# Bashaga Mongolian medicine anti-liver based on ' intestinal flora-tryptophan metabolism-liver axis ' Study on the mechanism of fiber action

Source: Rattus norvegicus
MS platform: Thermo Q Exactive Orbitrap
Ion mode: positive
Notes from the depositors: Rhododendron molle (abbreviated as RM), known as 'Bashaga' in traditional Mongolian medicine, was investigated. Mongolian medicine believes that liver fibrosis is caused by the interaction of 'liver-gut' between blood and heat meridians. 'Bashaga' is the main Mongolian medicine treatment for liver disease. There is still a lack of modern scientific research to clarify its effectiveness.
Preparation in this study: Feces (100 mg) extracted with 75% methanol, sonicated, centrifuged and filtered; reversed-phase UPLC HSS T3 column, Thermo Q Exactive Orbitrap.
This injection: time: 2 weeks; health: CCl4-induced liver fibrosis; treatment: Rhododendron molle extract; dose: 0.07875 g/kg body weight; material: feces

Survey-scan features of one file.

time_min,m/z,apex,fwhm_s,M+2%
1.79,129.1024,5.8e5,13,-
1.79,389.1919,5.5e5,11,-
1.79,280.1392,4.8e5,11,-
1.79,230.1136,4.7e5,17,-
1.79,322.1499,4.7e5,11,-
1.79,128.0708,4.5e5,13,-
1.79,101.0602,4.5e5,11,-
1.79,245.1133,4.0e5,15,-
1.79,203.1027,3.8e5,24,-
1.79,289.1395,3.6e5,11,-
1.79,204.1232,3.6e5,13,-
1.79,196.0719,3.6e5,9,-
1.79,201.0870,3.5e5,15,-
1.79,215.1266,3.3e5,11,-
1.79,255.0976,3.2e5,13,-
1.79,172.1082,3.1e5,11,-
1.79,222.0874,3.1e5,11,-
1.79,118.1230,2.9e5,21,-
1.79,142.0864,2.9e5,19,-
1.79,200.0920,2.8e5,13,-
1.79,158.0926,2.8e5,21,-
1.79,277.1395,2.7e5,30,-
1.79,174.0874,2.6e5,6,-
1.79,171.0766,2.6e5,24,-
1.79,234.0974,2.6e5,26,-
1.79,186.0874,2.5e5,9,-
1.79,215.1029,2.5e5,17,-
1.79,305.1343,2.5e5,13,-
1.79,276.1555,2.2e5,17,-
1.79,200.1283,2.2e5,17,-
1.79,191.1027,2.2e5,15,-
1.79,371.1811,2.1e5,11,-
1.79,250.0929,2.0e5,23,-
1.79,199.1078,1.9e5,26,-
1.79,229.1185,1.9e5,28,-
1.79,216.0868,1.8e5,11,-
1.83,172.9773,1.4e6,24,-
1.83,148.1382,9.2e5,13,-
1.83,151.9498,8.6e5,43,-
1.83,100.9322,5.0e5,62,-
1.83,146.1540,4.8e5,15,-
1.83,320.1451,3.9e5,15,-
1.83,301.1508,3.7e5,19,-
1.83,308.1272,3.6e5,11,-
1.83,242.1022,3.5e5,15,-
1.83,203.1392,3.4e5,9,-
1.83,144.9824,3.3e5,33,-
1.83,115.9644,3.3e5,30,-
1.83,202.1075,2.7e5,28,-
1.83,292.1392,2.5e5,11,-
1.83,258.1450,2.1e5,15,-
1.83,315.1550,2.1e5,11,-
1.83,310.1498,2.1e5,30,-
1.86,173.9850,2.2e6,15,-
1.86,142.9592,1.7e6,60,-
1.86,149.9529,1.4e6,54,-
1.86,127.9796,1.3e6,15,-
1.86,104.9638,6.5e5,15,-
1.86,145.9900,5.8e5,15,-
1.86,111.0237,5.5e5,15,-
1.86,141.9529,5.2e5,73,-
1.86,134.0394,5.0e5,11,-
1.86,121.0079,3.3e5,15,-
1.86,130.0171,2.9e5,33,-
1.86,199.9755,2.9e5,35,-
1.86,142.9913,2.6e5,58,-
1.86,168.9826,2.6e5,13,-
1.86,105.9634,2.3e5,52,-
1.86,162.9927,2.1e5,15,-
1.90,184.0718,2.1e6,30,-
1.90,176.9595,6.9e5,37,-
1.90,116.9723,5.4e5,65,-
1.90,143.9971,4.7e5,13,-
1.90,141.9540,4.2e5,37,-
1.90,150.9690,3.3e5,15,-
1.90,159.0133,2.9e5,13,-
1.90,182.0292,2.1e5,9,-
1.93,158.9490,4.9e5,37,-
1.93,142.9559,3.0e5,63,-
1.93,144.9976,2.9e5,19,-
1.93,277.8601,2.5e5,39,-
1.93,114.9718,2.4e5,26,-
1.93,126.9557,2.3e5,30,-
1.93,141.9832,2.0e5,41,-
1.97,224.9274,6.5e5,39,-
1.97,247.9433,5.9e5,37,-
1.97,259.8943,4.7e5,39,-
1.97,115.9644,3.8e5,41,-
1.97,117.9801,2.7e5,43,-
1.97,152.0821,2.0e5,19,-
2.01,160.9697,6.4e5,58,-
2.01,146.9615,6.3e5,43,-
2.01,248.9006,5.6e5,39,-
2.01,143.9970,4.3e5,77,-
2.01,146.9967,3.6e5,37,-
2.01,143.9628,3.1e5,50,-
2.01,130.9820,1.8e5,28,-
2.01,237.9084,1.7e5,28,-
2.04,217.0684,2.4e5,26,-
2.04,171.9592,1.9e5,56,-
2.04,242.8918,1.8e5,35,-
2.08,295.8707,3.0e5,37,-
2.08,178.9600,2.5e5,41,-
2.11,157.9740,1.8e6,58,12
2.11,111.9688,1.3e6,54,-
2.11,276.8967,1.0e6,39,-
2.11,137.9644,6.2e5,39,-
2.11,305.8994,4.6e5,39,-
2.11,158.9724,4.2e5,50,-
2.11,177.9798,3.3e5,52,-
2.11,115.9797,2.6e5,46,-
2.11,201.9764,2.4e5,37,-
2.11,229.9747,1.9e5,17,-
2.11,116.9521,1.9e5,46,-
2.15,140.9618,1.1e6,54,-
2.15,145.9546,9.2e5,63,-
2.15,114.9566,4.8e5,56,-
2.15,141.9634,4.3e5,43,-
2.15,125.9614,3.4e5,41,-
2.15,106.9924,2.7e5,41,-
2.15,159.9623,2.4e5,52,-
2.15,187.9642,2.2e5,58,-
2.22,264.8729,2.0e6,37,-
2.22,212.1031,8.8e5,11,-
2.22,200.2374,8.8e5,33,-
2.22,163.9651,7.7e5,73,-
2.22,282.8835,6.3e5,37,-
2.22,251.0213,2.8e5,20,-
2.22,281.8757,2.1e5,30,-
2.22,125.0028,2.1e5,35,-
2.22,222.1337,1.9e5,9,-
2.22,185.9850,1.9e5,22,-
2.22,254.8441,1.8e5,20,-
2.22,108.9587,1.8e5,48,-
2.26,118.9430,1.7e6,45,-
2.26,136.9533,7.1e5,35,-
2.26,148.0606,5.2e5,17,-
2.26,247.9852,4.9e5,15,-
2.26,307.1500,4.7e5,13,-
2.26,106.0504,4.4e5,15,-
2.26,172.1082,4.2e5,17,-
2.26,157.9901,3.7e5,15,-
2.26,236.8780,3.6e5,35,-
2.26,230.8900,3.5e5,39,-
2.26,130.0501,3.5e5,26,-
2.26,199.0166,3.0e5,15,-
2.26,262.8776,2.9e5,33,-
2.26,119.9513,2.7e5,77,-
2.26,102.0919,2.6e5,41,-
2.26,116.9665,2.4e5,30,-
2.26,253.8807,2.4e5,35,-
2.26,217.9748,2.1e5,15,-
2.26,161.9733,2.0e5,48,-
2.26,219.0976,1.8e5,20,-
2.26,171.9692,1.8e5,15,-
2.30,188.1031,2.3e5,13,-
2.33,218.0111,5.1e5,15,-
2.33,208.1181,4.7e5,22,-
2.33,151.0184,1.9e5,39,-
2.33,216.0982,1.7e5,17,-
2.37,162.9689,7.6e5,26,-
2.37,224.1395,5.9e5,20,-
2.37,135.9456,5.9e5,41,-
2.37,166.0501,3.1e5,15,-
2.37,130.0977,2.6e5,17,-
2.37,139.9822,2.1e5,32,-
2.37,163.9403,2.0e5,41,-
2.40,162.0762,3.9e5,17,-
2.44,189.1235,2.1e6,11,-
2.44,266.1599,1.6e6,9,-
2.44,130.0865,1.4e6,11,-
2.44,154.0864,1.2e6,11,-
2.44,162.1126,1.1e6,9,-
2.44,217.1548,1.0e6,11,-
2.44,144.1020,9.8e5,11,-
2.44,258.1085,9.7e5,11,-
2.44,169.9901,8.1e5,9,-
2.44,218.1388,7.9e5,11,-
2.44,220.1181,7.5e5,11,-
2.44,174.1126,7.4e5,17,-
2.44,262.1286,7.1e5,9,-
2.44,159.1130,7.0e5,9,-
2.44,173.0923,6.9e5,11,-
2.44,288.1442,6.7e5,11,-
2.44,389.1919,6.2e5,9,-
2.44,206.1026,6.2e5,22,-
2.44,219.1340,6.2e5,11,-
2.44,248.1493,6.0e5,11,-
2.44,231.1704,5.6e5,7,-
2.44,230.1137,5.3e5,11,-
2.44,234.1337,5.1e5,11,-
2.44,280.1392,5.1e5,13,-
2.44,170.0813,5.0e5,11,-
2.44,241.9746,4.9e5,11,-
2.44,437.2131,4.7e5,9,-
2.44,245.0769,4.7e5,9,-
2.44,308.1275,4.5e5,9,-
2.44,314.0693,4.0e5,9,-
2.44,236.1493,3.9e5,11,-
2.44,276.1555,3.8e5,13,-
2.44,204.0439,3.6e5,11,-
2.44,306.1547,3.6e5,11,-
2.44,260.1607,3.6e5,7,-
2.44,322.1497,3.6e5,22,-
2.44,182.0813,3.4e5,11,-
2.44,199.1192,3.3e5,11,-
2.44,254.1246,3.2e5,9,-
2.44,305.1344,3.1e5,13,-
2.44,246.1447,3.0e5,9,-
2.44,320.1452,2.8e5,11,-
2.44,126.0917,2.7e5,11,-
2.44,203.1027,2.7e5,11,-
2.44,224.1142,2.6e5,11,-
2.44,174.0763,2.6e5,17,-
2.44,128.0821,2.5e5,9,-
2.44,202.1076,2.4e5,13,-
2.44,192.1232,2.4e5,13,-
2.44,156.0769,2.3e5,11,-
2.44,301.1505,2.2e5,11,-
2.44,155.1180,2.0e5,7,-
2.44,366.1760,2.0e5,9,-
2.44,244.0930,2.0e5,9,-
2.44,259.1289,1.9e5,7,-
2.48,246.1337,2.6e6,13,-
2.48,264.1443,2.3e6,11,-
2.48,238.1551,2.2e6,11,-
2.48,184.9646,2.0e6,9,-
2.48,217.1298,1.5e6,9,-
2.48,202.9751,1.4e6,9,-
2.48,128.0708,1.0e6,9,-
2.48,146.1540,8.8e5,9,-
2.48,204.1232,8.0e5,13,-
2.48,222.0875,5.9e5,9,-
2.48,192.1597,5.8e5,11,-
2.48,315.1550,5.7e5,11,-
2.48,154.0500,4.8e5,9,-
2.48,209.0558,4.4e5,9,-
2.48,158.1178,4.3e5,9,-
2.48,157.0973,4.1e5,9,-
2.48,336.1653,4.0e5,15,-
2.48,203.1140,3.2e5,9,-
2.48,345.0017,3.2e5,9,-
2.48,285.1447,3.0e5,13,-
2.48,229.9622,2.7e5,9,-
2.48,176.0919,2.6e5,17,-
2.48,312.8842,2.5e5,13,-
2.48,156.1022,2.4e5,11,-
2.48,190.1188,2.4e5,13,-
2.48,115.0506,2.3e5,13,-
2.48,155.0452,2.2e5,6,-
2.48,128.1073,2.2e5,15,-
2.48,228.0843,2.0e5,20,-
2.48,214.1076,1.8e5,11,-
2.51,230.9700,1.3e6,9,-
2.51,225.9911,1.2e6,9,-
2.51,207.9805,5.0e5,9,-
2.51,187.0028,4.2e5,9,-
2.51,263.1602,3.3e5,9,-
2.51,253.9859,3.2e5,9,-
2.51,210.9642,2.8e5,11,-
2.51,196.9872,2.4e5,13,-
2.55,154.0612,7.9e5,11,-
2.55,249.1446,2.0e5,19,-
2.59,137.0711,1.4e6,13,-
2.59,336.1554,1.2e6,19,-
2.59,104.0533,1.0e6,13,-
2.59,277.1394,6.2e5,21,-
2.59,124.0436,2.7e5,8,-
2.59,145.0608,2.2e5,11,-
2.59,283.1401,1.9e5,13,-
2.62,121.0400,6.7e5,15,-
2.62,244.9857,4.1e5,8,-
2.62,331.9157,2.1e5,11,-
2.62,127.0505,2.1e5,17,-
2.62,177.0872,1.8e5,8,-
2.65,130.9667,2.6e6,75,-
2.65,143.9592,2.3e6,17,-
2.65,287.8888,1.3e6,13,-
2.65,140.9514,1.2e6,90,-
2.65,274.1034,1.1e6,19,-
2.65,126.9723,1.1e6,92,-
2.65,184.9857,1.0e6,65,-
2.65,246.8624,9.8e5,8,-
2.65,142.9669,9.8e5,90,-
2.65,305.8995,5.8e5,11,-
2.65,133.9270,5.5e5,54,-
2.65,241.8839,5.3e5,54,-
2.65,168.1133,4.1e5,13,-
2.65,186.9811,4.1e5,62,-
2.65,199.9755,3.7e5,15,-
2.65,176.9721,3.7e5,47,-
2.65,295.8707,3.2e5,8,-
2.65,230.8901,3.2e5,8,-
2.65,277.8600,2.5e5,11,-
2.65,159.9761,2.1e5,8,-
2.65,118.9677,2.1e5,8,-
2.65,128.9713,2.1e5,6,-
2.69,118.1230,4.4e5,10,-
2.69,186.9564,4.0e5,45,-
2.69,280.1755,3.1e5,15,-
2.69,158.0813,2.7e5,10,-
2.69,173.9850,2.4e5,8,-
2.72,234.1337,2.4e6,11,-
2.72,169.0358,1.9e6,8,-
2.72,154.0249,1.6e6,8,-
2.72,171.1493,1.5e6,15,-
2.72,278.1249,1.1e6,8,-
2.72,362.1922,9.1e5,8,-
2.72,206.1388,8.7e5,11,-
2.72,703.2766,8.3e5,11,-
2.72,305.1343,8.2e5,13,-
2.72,112.0510,7.0e5,13,-
2.72,140.1071,6.1e5,8,-
2.72,247.1655,5.6e5,13,-
2.72,316.1504,5.6e5,13,-
2.72,333.1657,5.2e5,15,-
2.72,258.0955,4.6e5,13,-
2.72,224.1394,4.4e5,19,-
2.72,231.0976,3.6e5,6,-
2.72,359.1815,3.4e5,19,-
2.76,130.0501,2.6e6,8,-
2.76,170.0814,2.4e6,15,-
2.76,168.0657,2.0e6,10,-
2.76,218.0847,2.0e6,8,-
2.76,146.1177,1.8e6,8,-
2.76,223.1078,1.6e6,10,-
2.76,272.1242,1.5e6,10,-
2.76,202.1440,1.5e6,15,-
2.76,188.0919,1.5e6,17,-
2.76,204.0869,1.4e6,10,-
2.76,329.1708,1.4e6,10,-
2.76,200.1032,1.4e6,8,-
2.76,144.1021,1.4e6,10,-
2.76,231.1341,1.2e6,17,-
2.76,248.1494,1.2e6,10,-
2.76,247.1290,1.2e6,15,-
2.76,283.1291,1.2e6,19,-
2.76,257.1497,1.2e6,15,-
2.76,297.1446,1.2e6,15,-
2.76,174.1128,1.2e6,8,-
2.76,268.0930,1.1e6,6,-
2.76,203.1393,1.1e6,15,-
2.76,244.1183,1.1e6,10,-
2.76,162.0763,1.1e6,8,-
2.76,286.1287,1.0e6,10,-
2.76,273.1446,1.0e6,15,-
2.76,224.0918,1.0e6,10,-
2.76,304.1503,1.0e6,13,-
2.76,174.0764,1.0e6,8,-
2.76,187.1079,9.8e5,8,-
2.76,291.1551,9.6e5,10,-
2.76,217.1185,9.6e5,10,-
2.76,190.1076,9.1e5,8,-
2.76,188.1283,9.0e5,19,-
2.76,163.0616,8.9e5,8,-
2.76,138.0432,8.9e5,10,-
2.76,242.1025,8.6e5,15,-
2.76,215.1029,8.5e5,10,-
2.76,282.1336,8.5e5,17,-
2.76,300.1446,8.4e5,13,-
2.76,243.1341,8.4e5,27,-
2.76,236.9707,8.3e5,8,-
2.76,256.1182,8.2e5,21,-
2.76,186.1127,8.2e5,10,-
2.76,152.0708,8.1e5,13,-
2.76,171.1130,8.1e5,15,-
2.76,275.1603,7.5e5,13,-
2.76,192.0882,7.5e5,8,-
2.76,303.1188,7.5e5,13,-
2.76,214.1439,7.4e5,10,-
2.76,150.0776,7.4e5,8,-
2.76,186.1239,7.3e5,10,-
2.76,289.1396,7.3e5,17,-
2.76,123.0557,7.3e5,10,-
2.76,254.1138,7.2e5,13,-
2.76,276.1343,7.2e5,21,-
2.76,236.1129,7.1e5,8,-
2.76,156.0770,7.0e5,17,-
2.76,245.1608,7.0e5,11,-
2.76,199.1079,7.0e5,19,-
2.76,288.1557,6.9e5,15,-
2.76,226.1186,6.7e5,21,-
2.76,216.1708,6.5e5,8,-
2.76,250.1647,6.3e5,10,-
2.76,318.1550,6.2e5,13,-
2.76,114.0554,6.2e5,8,-
2.76,201.1235,6.1e5,17,-
2.76,110.0353,6.0e5,13,-
2.76,200.1283,5.7e5,15,-
2.76,302.1347,5.7e5,10,-
2.76,315.1551,5.6e5,21,-
2.76,266.0884,5.6e5,11,-
2.76,275.1238,5.5e5,13,-
2.76,226.0712,5.5e5,13,-
2.76,181.0974,5.4e5,15,-
2.76,238.1074,5.4e5,19,-
2.76,245.1134,5.2e5,13,-
2.76,202.1188,5.2e5,10,-
2.76,150.0554,5.1e5,25,-
2.76,268.1545,5.0e5,27,-
